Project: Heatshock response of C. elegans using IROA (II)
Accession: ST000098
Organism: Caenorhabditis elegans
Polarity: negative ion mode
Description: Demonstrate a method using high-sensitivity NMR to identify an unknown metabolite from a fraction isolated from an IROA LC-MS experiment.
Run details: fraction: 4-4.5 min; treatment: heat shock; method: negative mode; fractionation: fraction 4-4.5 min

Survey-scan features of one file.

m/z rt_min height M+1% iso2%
304.0007 2.97 1.3e5 - -
236.9772 2.97 1.2e5 - -
262.9439 2.97 1.2e5 - -
100.0125 2.97 1.2e5 - -
218.9499 2.97 1.2e5 - -
237.9594 2.97 1.1e5 - -
287.9405 2.97 1.1e5 - -
249.9861 2.97 1.1e5 - -
280.0117 2.97 1.0e5 - -
240.9907 2.97 1.0e5 - -
201.9960 2.97 9.8e4 - -
333.9409 2.97 9.3e4 - -
176.9669 2.97 8.4e4 - -
239.9550 2.97 8.3e4 - -
352.9177 2.97 8.1e4 - -
329.9279 2.97 7.5e4 - -
236.9560 2.97 7.5e4 - -
404.9326 2.97 7.3e4 - -
177.9873 2.97 7.2e4 - -
247.9795 2.97 7.1e4 - -
143.0141 2.97 7.0e4 - -
238.9516 2.97 6.5e4 - -
330.9295 2.97 5.9e4 - -
356.9312 2.97 5.6e4 - -
183.0068 2.97 5.5e4 - -
252.9931 2.97 5.5e4 - -
228.9635 2.97 5.5e4 - -
398.9156 2.97 5.2e4 - -
190.9426 2.97 4.5e4 - -
346.9756 2.97 3.7e4 - -
274.9751 2.99 2.6e5 25 -
336.9455 2.99 2.1e5 - -
278.9884 2.99 2.0e5 - -
346.9009 2.99 8.3e4 - -
266.1023 2.99 8.3e4 - -
218.9451 2.99 6.2e4 - -
342.9620 2.99 5.7e4 - -
169.0865 2.99 4.1e4 - -
140.0040 2.99 2.8e4 - -
153.9814 3.00 3.4e4 - -
118.9263 3.02 6.2e4 - -
112.9747 3.02 4.9e4 - -
191.1072 3.02 3.6e4 - -
259.9085 3.02 3.5e4 - -
112.9816 3.04 1.2e5 - -
362.8731 3.04 8.4e4 - -
170.0774 3.04 7.7e4 - -
420.9052 3.04 6.4e4 - -
247.9229 3.04 5.1e4 - -
196.9403 3.04 4.7e4 - -
259.9180 3.04 3.9e4 - -
308.8629 3.04 3.6e4 - -
318.8899 3.04 3.6e4 - -
226.9173 3.04 3.5e4 - -
148.9183 3.04 3.3e4 - -
122.8938 3.04 3.2e4 - -
322.9123 3.04 3.2e4 - -
259.9326 3.04 2.6e4 - -
190.9188 3.04 2.6e4 - -
275.8786 3.04 2.5e4 - -
328.8930 3.04 2.4e4 - -
234.9332 3.06 6.2e5 - -
326.9021 3.06 3.5e5 - -
236.9311 3.06 3.3e5 - -
378.9170 3.06 3.2e5 - -
316.9467 3.06 2.9e5 - -
93.0461 3.06 1.6e5 - -
371.8995 3.06 1.3e5 - -
232.9436 3.06 9.2e4 - -
384.9340 3.06 9.1e4 - -
300.9012 3.06 9.0e4 - -
205.0223 3.06 8.8e4 - -
238.9306 3.06 8.7e4 - -
143.0554 3.06 6.3e4 - -
241.8913 3.06 6.0e4 - -
482.8752 3.06 5.2e4 - -
316.8956 3.06 5.0e4 - -
443.8289 3.06 4.6e4 - -
244.9468 3.06 4.4e4 - -
413.8876 3.06 4.3e4 - -
266.9091 3.06 4.2e4 - -
254.9405 3.06 4.1e4 - -
439.8866 3.06 4.1e4 - -
139.9373 3.06 4.0e4 - -
171.1020 3.06 3.8e4 - -
145.0866 3.06 3.7e4 - -
462.8769 3.06 3.6e4 - -
209.9345 3.06 3.6e4 - -
112.9922 3.06 3.4e4 - -
322.8857 3.06 3.1e4 - -
261.8499 3.06 3.0e4 - -
144.0470 3.06 2.6e4 - -
219.8618 3.06 2.5e4 - -
148.9423 3.06 2.3e4 - -
178.9484 3.08 2.9e5 - -
147.0294 3.08 1.1e5 - -
456.8597 3.08 9.2e4 - -
194.9659 3.08 6.3e4 - -
252.9023 3.08 5.8e4 - -
427.8570 3.08 4.7e4 - -
256.9197 3.08 4.7e4 - -
110.9431 3.08 4.0e4 - -
136.0400 3.08 3.7e4 - -
334.9100 3.08 3.4e4 - -
128.9592 3.08 3.4e4 - -
154.9277 3.08 3.1e4 - -
207.8360 3.08 3.1e4 - -
213.9029 3.08 2.8e4 - -
125.8727 3.08 2.8e4 - -
305.8597 3.08 2.3e4 - -
394.8893 3.10 1.7e5 - -
200.9647 3.10 1.6e5 - -
138.8697 3.10 7.6e4 - -
178.9036 3.10 4.6e4 - -
158.9280 3.10 4.3e4 - -
343.9048 3.10 3.8e4 - -
192.9703 3.10 3.0e4 - -
126.0192 3.10 2.9e4 - -
498.8477 3.10 2.5e4 - -
126.8806 3.12 2.7e5 - -
197.9017 3.12 2.1e5 - -
182.8960 3.12 2.1e5 - -
183.9269 3.12 1.5e5 - -
388.8724 3.12 1.5e5 - -
184.9153 3.12 1.2e5 - -
112.9818 3.12 1.1e5 - -
110.9700 3.12 8.9e4 - -
146.9006 3.12 8.1e4 - -
220.9651 3.12 5.3e4 - -
311.9333 3.12 5.0e4 - -
182.9769 3.12 4.3e4 - -
192.8894 3.12 3.9e4 - -
452.9213 3.12 3.4e4 - -
151.0395 3.12 3.3e4 - -
258.9317 3.12 3.2e4 - -
141.0301 3.12 2.6e4 - -
450.8432 3.12 2.5e4 - -
157.9277 3.12 2.4e4 - -
434.8704 3.12 2.4e4 - -
112.9400 3.12 2.3e4 - -
102.9571 3.14 4.4e5 - -
136.9093 3.14 4.1e5 - -
136.8717 3.14 2.7e5 - -
225.8965 3.14 2.7e5 - -
160.9756 3.14 1.2e5 - -
188.8932 3.14 7.7e4 - -
182.8587 3.14 6.7e4 - -
174.9331 3.14 5.9e4 - -
100.9055 3.14 4.6e4 - -
123.9015 3.14 4.4e4 - -
184.8571 3.14 4.1e4 - -
186.9290 3.14 4.0e4 - -
328.9029 3.14 3.6e4 - -
294.9137 3.14 3.6e4 - -
187.8882 3.14 3.4e4 - -
155.0709 3.14 2.9e4 - -
112.9896 3.16 1.3e5 - -
174.9631 3.16 9.9e4 - -
112.9731 3.16 7.9e4 - -
254.9256 3.16 5.5e4 - -
164.8949 3.16 3.9e4 - -
134.9141 3.16 3.5e4 - -
309.8783 3.16 3.3e4 - -
135.9460 3.16 2.7e4 - -
162.8879 3.16 2.5e4 - -
190.9365 3.16 2.4e4 - -
225.0162 3.18 6.6e5 - -
271.0215 3.18 5.7e5 30 15
230.0328 3.18 4.7e5 - -
276.0381 3.18 4.2e5 - -
178.9772 3.18 3.8e5 - -
229.0295 3.18 3.0e5 - -
275.0349 3.18 2.8e5 - -
226.0195 3.18 2.0e5 - -
230.9549 3.18 1.7e5 - -
206.9720 3.18 1.7e5 - -
228.0263 3.18 1.3e5 - -
274.0316 3.18 1.2e5 - -
293.0033 3.18 9.0e4 - -
227.0230 3.18 8.5e4 - -
298.0200 3.18 5.5e4 - -
161.8935 3.18 5.1e4 - -
155.0020 3.18 4.5e4 - -
472.0933 3.18 3.8e4 - -
164.8885 3.18 3.7e4 - -
136.9831 3.18 3.7e4 - -
194.8918 3.18 3.6e4 - -
161.8890 3.18 2.4e4 - -
276.0170 3.20 2.3e5 27 -
282.0367 3.20 1.8e5 - -
275.0089 3.20 1.7e5 - -
281.0279 3.20 1.1e5 - -
260.0442 3.20 7.4e4 - -
327.0342 3.20 7.2e4 - -
321.0140 3.20 6.8e4 - -
280.0250 3.20 5.3e4 - -
266.0647 3.20 4.8e4 - -
394.0697 3.20 4.0e4 - -
255.9382 3.20 3.6e4 - -
149.0086 3.20 3.4e4 - -
